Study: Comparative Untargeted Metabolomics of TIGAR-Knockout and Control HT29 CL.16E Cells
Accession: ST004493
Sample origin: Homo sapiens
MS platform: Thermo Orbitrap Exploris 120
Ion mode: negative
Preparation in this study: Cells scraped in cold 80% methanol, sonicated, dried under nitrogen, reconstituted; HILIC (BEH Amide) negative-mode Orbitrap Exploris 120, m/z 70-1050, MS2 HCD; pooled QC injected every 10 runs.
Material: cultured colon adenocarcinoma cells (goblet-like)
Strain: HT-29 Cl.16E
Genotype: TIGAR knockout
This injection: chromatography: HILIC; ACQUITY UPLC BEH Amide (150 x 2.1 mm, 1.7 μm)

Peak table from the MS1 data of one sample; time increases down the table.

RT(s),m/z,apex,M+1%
336,183.967,1.6e6,-
336,565.048,8.5e5,-
336,880.038,6.8e5,-
336,782.061,6.0e5,-
336,210.992,4.8e5,-
336,577.011,1.5e6,-
337,956.032,1.9e6,28
337,73.567,1.1e6,-
337,229.047,7.9e5,-
337,173.009,6.5e5,-
337,314.893,6.1e5,-
337,84.454,2.2e6,-
337,406.542,6.3e5,-
337,95.340,5.5e5,-
337,978.014,5.1e5,-
337,191.020,1.9e6,10
337,638.031,1.5e6,18
337,259.022,5.3e6,-
337,334.880,4.5e6,6
337,278.950,4.2e6,-
337,412.869,1.9e6,12
337,390.900,1.9e6,-
337,198.983,1.4e6,-
337,356.999,1.2e6,-
337,196.976,1.1e6,-
337,488.877,1.0e6,-
337,394.846,8.5e5,-
337,316.869,6.9e5,-
337,586.854,4.7e5,-
338,510.847,5.0e5,-
338,102.056,5.8e6,-
338,121.041,1.9e6,10
338,610.800,1.2e6,-
338,512.823,5.9e6,-
338,174.947,5.6e6,-
338,196.895,5.4e6,-
338,184.986,2.6e6,-
338,196.951,1.0e6,-
338,510.859,7.7e5,-
338,626.108,5.0e5,-
338,216.928,4.4e6,-
338,412.882,2.7e6,-
338,609.129,1.4e6,19
338,296.895,7.5e5,-
338,135.945,6.3e5,-
338,232.902,5.8e5,-
338,474.812,4.8e5,-
339,196.895,4.5e6,-
339,533.036,1.2e6,13
339,631.013,4.9e5,-
339,435.059,3.8e6,11
339,88.040,2.4e6,-
339,158.925,4.7e6,-
339,648.003,3.7e6,10
339,320.056,7.8e5,-
339,745.980,7.1e5,-
340,272.089,3.6e6,16
340,572.008,9.8e5,-
340,669.986,8.3e5,-
340,888.116,7.1e5,-
340,289.033,6.7e5,-
340,254.078,4.7e5,-
340,299.101,5.9e6,10
340,692.162,2.8e6,23
340,905.106,2.4e6,17
340,474.031,1.1e6,-
340,1003.082,8.2e5,-
340,591.982,4.6e5,-
340,709.152,4.9e6,20
340,168.043,4.0e6,-
340,226.049,3.4e6,6
340,807.129,3.2e6,21
340,594.185,1.6e6,20
340,203.087,1.1e6,-
340,868.278,9.4e5,37
340,790.139,9.1e5,32
340,432.049,7.7e5,-
340,213.017,6.1e5,-
340,781.102,5.8e5,-
340,611.175,5.8e6,18
340,428.109,5.7e6,14
340,181.027,1.1e6,-
340,966.254,7.9e5,27
340,934.107,6.2e5,-
340,512.016,6.0e5,-
340,346.055,5.6e5,-
341,202.079,3.3e6,19
341,836.130,2.9e6,30
341,113.024,1.8e6,-
341,513.198,1.7e6,19
341,302.101,1.3e6,13
341,74.025,1.3e6,-
341,442.125,9.5e5,14
341,175.025,9.3e5,-
341,417.561,6.3e5,33
341,425.146,3.9e6,13
341,152.996,3.1e6,-
341,323.029,1.5e6,-
341,601.009,9.2e5,29
341,683.124,6.9e5,-
341,292.072,6.8e5,-
341,523.123,5.9e5,-
341,289.010,5.6e5,-
341,780.226,4.8e5,-
341,290.555,2.9e6,27
341,164.955,2.5e6,-
341,445.053,9.5e5,-
341,839.221,7.4e5,27
341,85.029,6.8e5,-
341,698.986,6.5e5,-
341,338.049,5.2e5,-
341,225.052,5.0e5,-
341,198.033,1.8e6,-
341,192.988,6.4e5,-
341,144.967,5.5e5,-
341,243.062,5.3e5,-
342,266.020,1.0e6,-
342,352.093,5.9e5,-
342,466.002,5.4e5,25
342,112.961,1.7e6,-
342,154.975,2.1e6,-
342,96.977,6.0e5,-
343,240.051,1.9e6,16
343,116.072,5.8e5,-
343,302.052,6.0e6,12
343,320.062,5.6e6,11
343,394.978,2.0e6,9
343,319.044,1.2e6,9
343,476.044,4.9e5,-
343,197.895,1.1e6,17
343,307.115,9.0e5,22
344,356.999,1.4e6,-
344,154.975,4.2e6,-
344,314.905,1.5e6,-
344,194.900,5.4e5,-
344,184.986,2.1e6,-
344,158.925,1.8e6,-
344,512.823,9.3e5,-
344,414.846,1.3e6,-
344,233.957,8.7e5,-
345,178.884,1.7e6,-
345,197.895,1.1e6,-
345,95.980,8.8e5,-
345,191.020,2.6e6,-
345,183.967,1.6e6,-
345,198.918,1.3e6,-
345,412.882,5.2e5,-
345,154.975,4.8e6,-
345,334.880,3.4e6,-
345,164.955,2.6e6,-
345,158.925,1.7e6,-
345,198.033,1.4e6,-
345,135.945,7.8e5,-
345,563.124,5.5e5,-
345,399.924,4.7e5,-
346,174.947,2.9e6,-
346,352.967,2.1e6,8
346,394.846,8.8e5,11
346,292.947,8.3e5,-
346,258.038,8.0e5,-
346,594.038,5.9e5,-
346,198.983,5.4e5,-
346,393.010,3.3e6,9
346,88.040,1.7e6,-
346,102.056,1.2e6,-
346,576.027,9.0e5,21
346,558.017,5.3e5,-
347,306.040,1.2e6,-
347,436.827,5.0e5,-
347,422.087,2.7e6,15
347,274.872,1.4e6,-
347,500.972,5.0e5,-
348,112.961,1.8e6,-
348,581.134,1.8e6,21
348,272.883,4.8e5,-
348,442.975,4.8e5,-
348,164.955,2.5e6,-
348,194.906,2.0e6,-
348,87.009,1.2e6,-
348,352.994,6.6e5,-
348,306.048,5.5e5,-
348,198.983,4.6e5,-
348,174.947,5.3e6,-
348,154.027,2.3e6,-
348,226.996,9.5e5,-
348,595.022,5.0e5,-
349,184.986,2.0e6,-
349,198.033,1.6e6,-
349,199.001,9.3e5,-
349,232.952,7.5e5,-
349,380.015,6.8e5,-
349,480.972,5.7e5,-
349,242.991,4.8e5,-
349,138.980,1.6e6,-
349,339.199,9.2e5,25
349,201.038,8.7e5,-
349,115.004,5.3e5,-
349,370.978,5.2e5,-
349,281.004,4.6e5,-
349,609.082,2.9e6,23
349,606.074,2.8e6,17
349,306.999,2.2e6,-
349,278.981,1.4e6,-
349,300.979,1.4e6,-
349,313.044,1.3e6,-
349,325.184,7.9e5,-
349,415.004,7.7e5,-
349,378.981,7.4e5,-
349,219.049,7.1e5,-
349,212.981,7.1e5,-
349,534.568,6.8e5,-
349,252.924,6.5e5,-
349,295.913,6.2e5,-
349,237.902,5.9e5,-
349,125.024,5.8e5,-
349,565.048,5.7e5,-
349,441.033,5.1e5,-
349,181.986,4.9e5,-
350,519.052,2.3e6,11
350,299.015,1.8e6,-
350,296.870,1.8e6,-
350,199.001,1.6e6,-
350,416.966,1.5e6,-
350,398.955,1.4e6,-
350,168.991,1.4e6,-
350,135.945,1.2e6,-
350,359.119,1.1e6,-
350,136.965,1.1e6,-
350,257.007,9.7e5,-
350,117.019,9.5e5,-
350,533.032,8.2e5,-
350,380.944,7.1e5,-
350,358.947,6.0e5,-
350,277.033,3.9e6,7
350,158.925,3.5e6,-
350,173.009,3.0e6,-
350,202.079,2.9e6,-
350,337.000,6.9e5,-
350,99.009,6.4e5,-
350,402.037,5.1e5,-
350,154.975,6.1e6,-
350,234.914,3.2e6,-
350,222.062,2.9e6,6
350,221.012,9.0e5,-
350,319.044,8.7e5,-
350,101.024,8.3e5,-
350,229.012,8.0e5,-
350,159.030,6.8e5,-
350,166.975,6.1e5,-
350,218.947,5.3e6,-
350,87.009,3.7e6,5
350,211.001,1.9e6,-
350,225.099,1.5e6,-
350,278.950,1.0e6,-
350,485.972,7.4e5,-
350,379.068,6.8e5,-
350,424.989,5.2e5,-
350,141.019,4.9e5,-
351,173.009,3.8e6,8
351,314.880,2.0e6,-
351,308.978,1.8e6,-
351,172.958,6.9e5,-
351,174.947,5.7e6,-
351,89.024,8.9e5,-
351,194.906,1.5e6,-
351,577.012,1.1e6,21
351,129.019,1.7e6,-
351,85.029,1.6e6,-
352,154.975,4.1e6,-
352,415.145,2.5e6,17
352,112.961,1.9e6,-
352,513.123,1.2e6,27
352,196.895,4.0e6,-
353,130.999,5.9e5,-
353,154.975,3.0e6,-
353,88.040,1.4e6,-
353,114.056,7.9e5,-
354,112.961,1.7e6,-
354,312.942,5.5e5,-
354,192.023,4.1e6,-
354,439.085,1.1e6,-
354,643.117,1.0e6,24
354,374.846,6.7e5,-
354,652.171,5.0e5,38
355,606.074,1.4e6,21
355,116.929,6.2e5,-
355,535.084,2.1e6,44
355,502.951,1.3e6,28
355,88.040,1.2e6,-
355,154.947,9.0e5,-
355,194.906,2.8e6,-
355,480.982,2.7e6,10
355,112.961,1.6e6,-
356,154.975,2.6e6,-
356,402.011,2.3e6,10
356,334.126,1.2e6,16
356,764.052,5.0e5,-
356,250.972,4.6e5,-
356,309.507,1.5e6,-
356,620.020,1.5e6,14
356,840.045,1.4e6,27
356,134.047,7.9e5,-
356,272.883,5.7e5,-
356,495.956,4.8e5,-
356,173.009,2.8e6,-
356,112.961,1.7e6,-
356,349.054,6.0e5,-
357,489.993,9.3e5,-
357,511.963,7.9e5,20
357,179.056,2.1e6,-
357,214.942,9.9e5,-
357,312.891,7.0e5,-
357,280.104,6.3e5,-
357,294.881,4.9e5,-
357,74.025,7.2e5,-
358,198.033,1.4e6,-
358,731.106,4.9e5,25
358,765.041,4.8e5,-
358,128.035,9.3e5,-
359,597.511,1.4e6,-
359,334.026,8.5e5,34
359,671.056,6.8e5,53
359,411.915,6.2e5,22
359,306.067,3.2e6,23
359,709.122,2.4e6,24
359,875.627,2.1e6,85
359,580.543,1.5e6,47
359,904.087,5.6e5,113
359,285.977,5.4e5,-
359,280.949,5.4e5,-
359,587.026,4.8e5,53
359,304.061,4.5e6,-
359,272.089,3.7e6,13
359,633.127,3.1e6,24
359,306.077,2.7e6,12
359,338.049,1.9e6,13
359,333.029,1.8e6,28
359,633.113,1.4e6,37
359,598.510,1.2e6,64
359,924.616,8.5e5,80
359,203.087,8.4e5,-
359,254.078,6.8e5,-
359,864.643,6.8e5,64
359,649.101,4.9e5,-
359,203.082,4.8e5,-
360,164.955,2.7e6,-
360,562.906,1.1e6,-
360,296.064,9.8e5,-
360,883.022,8.4e5,62
360,543.934,8.0e5,-
360,426.022,5.9e6,-
360,410.914,4.0e6,-
360,264.474,3.7e6,5
360,834.034,2.5e6,67
360,618.540,2.4e6,52
360,823.049,2.0e6,56
360,393.904,1.1e6,-
360,285.480,6.5e5,-
360,412.911,5.9e5,-
360,264.976,5.4e5,36
360,598.011,1.2e6,-
360,547.965,8.0e5,-
360,466.002,6.0e5,-
360,587.979,5.8e5,27
360,581.043,5.3e5,-
360,545.968,5.7e6,-
360,528.458,4.8e6,-
360,89.024,9.3e5,-
360,572.960,7.9e5,-
361,164.955,2.5e6,6
361,394.900,1.3e6,-
361,74.994,4.8e5,-
361,576.946,2.5e6,62
361,183.967,1.6e6,-
361,312.464,1.3e6,-
361,102.056,7.5e5,-
361,792.441,1.2e6,-
361,194.906,1.1e6,-
361,793.441,9.6e5,56
361,723.912,9.4e5,-
361,623.946,6.8e5,-
361,570.964,5.7e6,-
361,284.978,3.2e6,-
361,781.456,1.5e6,53
361,546.970,1.2e6,-
361,427.025,6.4e5,35
361,558.911,5.4e5,-
362,549.940,2.3e6,23
362,529.458,1.2e6,-
362,587.937,5.7e5,62
362,573.963,1.4e6,24
362,538.949,9.3e5,40
362,264.478,8.9e5,-
362,530.959,7.9e5,-
362,571.966,1.4e6,-
362,792.942,8.4e5,64
363,842.430,5.2e5,52
363,841.429,4.8e5,-
363,647.917,8.4e5,33
363,194.906,2.5e6,-
